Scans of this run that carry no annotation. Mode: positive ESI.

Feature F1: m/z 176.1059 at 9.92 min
mass_to_charge <- c(135.0791, 176.1057, 134.0713, 82.0531, 95.0608, 94.0530, 136.0854, 108.0685, 161.0820, 93.0452)
relInt <- c(100, 64, 49, 33, 20, 14, 9, 9, 7, 7)

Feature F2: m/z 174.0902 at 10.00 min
mass_to_charge <- c(135.0790, 174.0900, 134.0713, 92.0373, 133.0635, 82.0531, 94.0530, 93.0453, 95.0607, 128.1434)
relInt <- c(100, 93, 60, 46, 41, 24, 14, 13, 12, 11)

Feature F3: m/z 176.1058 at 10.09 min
mass_to_charge <- c(135.0791, 176.1058, 134.0713, 82.0531, 95.0608, 94.0530, 136.0856, 108.0685, 161.0820, 93.0452)
relInt <- c(100, 61, 55, 30, 21, 16, 11, 9, 8, 8)

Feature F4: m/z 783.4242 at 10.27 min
mass_to_charge <- c(103.0757, 147.1034, 89.0602, 95.0163, 147.0491, 225.0426, 133.0876, 91.0577, 299.0616, 104.0802)
relInt <- c(100, 20, 12, 11, 11, 8, 8, 7, 6, 5)

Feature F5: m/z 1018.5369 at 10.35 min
mass_to_charge <- c(103.0757, 147.1015, 89.0602, 104.0791, 95.0164, 147.0473, 133.0878, 299.0613, 225.0429, 87.0454)
relInt <- c(100, 19, 11, 7, 5, 5, 5, 5, 4, 4)

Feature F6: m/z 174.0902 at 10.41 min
mass_to_charge <- c(135.0790, 174.0900, 134.0713, 92.0373, 133.0635, 82.0531, 128.1434, 94.0530, 93.0452, 95.0607)
relInt <- c(100, 85, 67, 37, 34, 26, 19, 15, 15, 15)

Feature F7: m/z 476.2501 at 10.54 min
mass_to_charge <- c(155.0702, 433.2068, 200.2375, 173.0808, 217.1070, 201.2437, 434.2169, 389.1876, 111.0450, 345.1602)
relInt <- c(100, 58, 52, 25, 18, 17, 14, 12, 6, 4)

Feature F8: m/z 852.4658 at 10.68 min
mass_to_charge <- c(103.0757, 147.1034, 89.0611, 147.0470, 95.0173, 133.0860, 225.0428, 299.0623, 91.0579, 104.0802)
relInt <- c(100, 19, 12, 7, 7, 5, 5, 5, 4, 4)

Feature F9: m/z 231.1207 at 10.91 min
mass_to_charge <- c(231.1202, 155.9745, 171.0677, 148.0889, 167.9644, 137.9659, 203.8835, 174.1298, 124.0883, 156.9772)
relInt <- c(100, 34, 8, 7, 7, 6, 4, 3, 3, 2)

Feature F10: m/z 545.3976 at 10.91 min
mass_to_charge <- c(200.2370, 270.3154, 201.2438, 271.3201)
relInt <- c(100, 41, 16, 10)

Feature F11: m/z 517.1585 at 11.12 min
mass_to_charge <- c(517.1577, 251.0802, 361.1226, 273.0689, 163.0289, 250.9410, 232.9298, 89.0606, 484.5517, 78.9796)
relInt <- c(100, 79, 36, 28, 14, 13, 7, 7, 7, 6)

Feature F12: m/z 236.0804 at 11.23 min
mass_to_charge <- c(213.9224, 236.0804, 155.0701, 163.0277, 183.9120, 201.9256, 214.0854, 231.9330, 203.9413, 169.9331)
relInt <- c(100, 72, 57, 28, 27, 25, 19, 19, 19, 13)

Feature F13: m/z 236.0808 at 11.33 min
mass_to_charge <- c(213.9226, 236.0803, 155.0702, 201.9226, 183.9120, 203.9385, 163.0280, 231.9333, 169.9330, 219.9333)
relInt <- c(100, 40, 32, 25, 21, 20, 16, 16, 13, 11)

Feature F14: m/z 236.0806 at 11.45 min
mass_to_charge <- c(213.9225, 236.0806, 201.9225, 155.0702, 183.9119, 203.9414, 169.9330, 231.9329, 163.0277, 219.9365)
relInt <- c(100, 34, 29, 25, 23, 19, 16, 15, 13, 13)

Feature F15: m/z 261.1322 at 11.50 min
mass_to_charge <- c(155.0701, 261.1319, 173.0809, 237.9084, 84.9602, 111.0447, 83.0503, 256.8520, 129.0555, 224.9010)
relInt <- c(100, 46, 36, 33, 19, 17, 9, 6, 6, 6)

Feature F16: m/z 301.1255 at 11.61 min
mass_to_charge <- c(301.1254, 251.8898, 254.8513, 277.8692, 254.8920, 224.9021, 256.8536, 213.9082, 155.0723, 279.8699)
relInt <- c(100, 14, 10, 6, 4, 4, 4, 4, 4, 3)

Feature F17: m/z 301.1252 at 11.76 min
mass_to_charge <- c(301.1252, 251.8894, 254.8513, 155.0717, 277.8676, 279.8721, 84.9609, 272.8622, 105.1352)
relInt <- c(100, 14, 6, 5, 4, 4, 4, 4, 3)

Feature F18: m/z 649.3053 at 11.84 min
mass_to_charge <- c(155.0723, 217.1100, 173.0831, 111.0452, 649.3150, 156.0752, 624.3912, 154.1235, 173.0698, 452.9528)
relInt <- c(100, 33, 29, 10, 9, 8, 5, 5, 5, 5)

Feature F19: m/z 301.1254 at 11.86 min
mass_to_charge <- c(301.1255, 251.8866, 222.1920, 155.0712, 104.1286, 292.0835, 91.9241)
relInt <- c(100, 8, 3, 3, 2, 2, 2)

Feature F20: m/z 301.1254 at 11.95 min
mass_to_charge <- c(301.1255, 251.8873, 277.8665, 191.2266, 173.8803, 253.7781)
relInt <- c(100, 6, 3, 3, 3, 3)

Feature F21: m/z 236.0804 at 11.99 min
mass_to_charge <- c(213.9224, 155.0702, 201.9226, 183.9122, 203.9381, 163.0301, 169.9328, 231.9333, 214.0853, 173.0833)
relInt <- c(100, 34, 25, 25, 18, 17, 16, 15, 11, 9)

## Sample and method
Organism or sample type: Homo sapiens
Acquired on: Q Exactive
Study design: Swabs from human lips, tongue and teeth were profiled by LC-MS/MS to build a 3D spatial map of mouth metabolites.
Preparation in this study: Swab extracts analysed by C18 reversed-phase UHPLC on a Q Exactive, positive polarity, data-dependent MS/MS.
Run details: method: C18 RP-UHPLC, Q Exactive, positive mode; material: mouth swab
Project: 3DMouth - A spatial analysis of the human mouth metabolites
